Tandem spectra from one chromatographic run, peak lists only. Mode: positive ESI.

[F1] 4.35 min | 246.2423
- + [below 5%]: 229.235
- ++ [5-25%]: 113.098, 116.994, 121.084, 124.084, 129.057, 204.105, 206.146, 228.230
- +++ [above 25% of base peak]: 246.244

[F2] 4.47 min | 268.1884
- ++ [5-25%]: 99.079, 109.103, 157.100, 168.106, 177.034, 185.885, 200.891, 250.104, 250.188
- +++ [above 25% of base peak]: 268.190

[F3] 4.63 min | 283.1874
- ++ [5-25%]: 81.070, 97.066, 121.029, 137.100, 145.099, 163.111, 168.083, 233.055, 281.233
- +++ [above 25% of base peak]: 283.190

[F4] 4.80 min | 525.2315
- ++ [5-25%]: 145.100, 271.223, 345.176, 405.186, 465.211, 522.283, 523.268, 523.300, 523.360
- +++ [above 25% of base peak]: 525.236

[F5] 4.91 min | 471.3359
- + [below 5%]: 89.059, 133.084, 177.108, 454.312, 469.253, 471.335
- ++ [5-25%]: 172.142, 453.304, 469.206
- +++ [above 25% of base peak]: 171.138

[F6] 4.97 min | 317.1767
- +++ [above 25% of base peak]: 134.071, 163.144, 179.071, 179.146, 185.030, 241.190, 256.264, 279.243, 297.241, 317.178

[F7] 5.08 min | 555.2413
- ++ [5-25%]: 131.083, 173.131, 375.186, 434.222, 435.198, 493.242, 495.223, 496.226
- +++ [above 25% of base peak]: 553.262, 555.244

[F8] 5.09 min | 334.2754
- +++ [above 25% of base peak]: 81.052, 93.070, 132.105, 148.099, 153.125, 223.210, 242.247, 255.134, 309.180, 318.100

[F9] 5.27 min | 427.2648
- + [below 5%]: 85.104, 155.014, 255.249, 365.208, 409.250
- ++ [5-25%]: 254.246, 286.242, 408.250, 427.262
- +++ [above 25% of base peak]: 285.242

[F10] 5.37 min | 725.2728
- ++ [5-25%]: 129.056, 145.048, 415.276, 471.172
- +++ [above 25% of base peak]: 147.065, 163.058, 239.114, 309.115, 325.111, 723.319

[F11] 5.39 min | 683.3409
- ++ [5-25%]: 178.119, 253.207, 265.166, 358.143, 480.810, 563.287, 681.322
- +++ [above 25% of base peak]: 357.145, 371.163, 372.165

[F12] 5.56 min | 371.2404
- + [below 5%]: 121.062, 147.078, 158.072, 161.094, 231.178, 285.155, 292.179, 329.195, 369.245
- +++ [above 25% of base peak]: 371.240

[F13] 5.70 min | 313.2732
- ++ [5-25%]: 81.071, 85.097, 86.103, 95.087, 97.099, 109.104, 133.101, 139.109, 240.232
- +++ [above 25% of base peak]: 313.270

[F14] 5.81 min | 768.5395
- ++ [5-25%]: 117.088, 196.084, 436.283, 455.297, 465.337, 467.242, 707.330, 708.324
- +++ [above 25% of base peak]: 313.273, 454.292

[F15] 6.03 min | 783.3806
- ++ [5-25%]: 197.132, 483.279, 601.342, 661.367, 663.324, 721.370, 780.378
- +++ [above 25% of base peak]: 723.369, 781.402, 783.389

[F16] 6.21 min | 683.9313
- ++ [5-25%]: 89.059, 177.113, 221.138, 228.203, 247.205, 681.934
- +++ [above 25% of base peak]: 133.085, 227.200, 680.933, 681.434

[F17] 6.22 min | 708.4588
- + [below 5%]: 265.161, 507.280, 706.931
- ++ [5-25%]: 89.059, 133.085, 177.111, 706.429
- +++ [above 25% of base peak]: 705.425, 705.927, 708.460

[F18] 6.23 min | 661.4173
- ++ [5-25%]: 89.059, 133.085, 177.112, 228.203, 641.446, 658.919, 659.420, 659.476
- +++ [above 25% of base peak]: 227.200, 658.475

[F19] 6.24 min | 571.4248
- + [below 5%]: 221.139, 562.351
- ++ [5-25%]: 89.059, 133.085, 177.112, 228.204, 553.394, 554.399, 571.425
- +++ [above 25% of base peak]: 227.200

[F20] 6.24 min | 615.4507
- + [below 5%]: 177.111, 221.139, 598.427, 606.378
- ++ [5-25%]: 89.059, 133.085, 228.204, 597.423, 615.450
- +++ [above 25% of base peak]: 227.200

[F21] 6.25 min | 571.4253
- + [below 5%]: 89.059, 121.063, 177.112, 554.400, 562.856
- ++ [5-25%]: 133.085, 228.203, 553.395, 571.424
- +++ [above 25% of base peak]: 227.200

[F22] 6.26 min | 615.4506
- + [below 5%]: 291.231, 606.385
- ++ [5-25%]: 89.059, 133.085, 177.112, 228.204, 597.421, 598.423, 615.452
- +++ [above 25% of base peak]: 227.200

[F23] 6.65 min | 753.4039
- ++ [5-25%]: 133.084, 511.345, 573.344, 633.366, 693.385, 694.394, 750.418, 751.529
- +++ [above 25% of base peak]: 751.428, 753.404

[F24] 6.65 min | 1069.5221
- ++ [5-25%]: 709.402, 769.413, 829.444, 889.464, 949.490, 1009.506, 1010.495, 1066.529
- +++ [above 25% of base peak]: 1067.537, 1069.526

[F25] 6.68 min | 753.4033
- ++ [5-25%]: 453.294, 513.314, 573.335, 574.342, 633.362, 694.387, 749.464
- +++ [above 25% of base peak]: 693.385, 751.424, 753.401

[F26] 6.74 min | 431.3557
- ++ [5-25%]: 95.087, 140.074, 152.081, 165.093, 177.093, 201.144, 221.118, 382.337
- +++ [above 25% of base peak]: 151.075, 431.352

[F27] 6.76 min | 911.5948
- + [below 5%]: 227.176, 256.237, 729.378, 908.642, 909.674
- ++ [5-25%]: 89.061, 255.233, 907.647, 909.446
- +++ [above 25% of base peak]: 911.588

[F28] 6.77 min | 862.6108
- + [below 5%]: 87.042, 135.089, 177.109, 846.601, 859.487
- ++ [5-25%]: 89.059, 133.084, 256.234
- +++ [above 25% of base peak]: 255.232, 862.612

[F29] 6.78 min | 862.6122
- + [below 5%]: 247.202, 551.537, 846.608
- ++ [5-25%]: 89.057, 133.085, 177.112, 859.535
- +++ [above 25% of base peak]: 255.231, 256.234, 862.611

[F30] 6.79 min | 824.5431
- + [below 5%]: 171.120, 177.112, 255.229, 256.236, 381.267, 583.339, 595.354, 765.404, 822.560
- +++ [above 25% of base peak]: 824.543

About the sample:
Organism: Homo sapiens
Mass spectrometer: maXis
Study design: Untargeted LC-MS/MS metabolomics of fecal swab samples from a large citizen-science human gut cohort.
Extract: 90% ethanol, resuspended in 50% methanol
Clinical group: healthy
Material: feces
Dataset: AmericanGut3K dataset
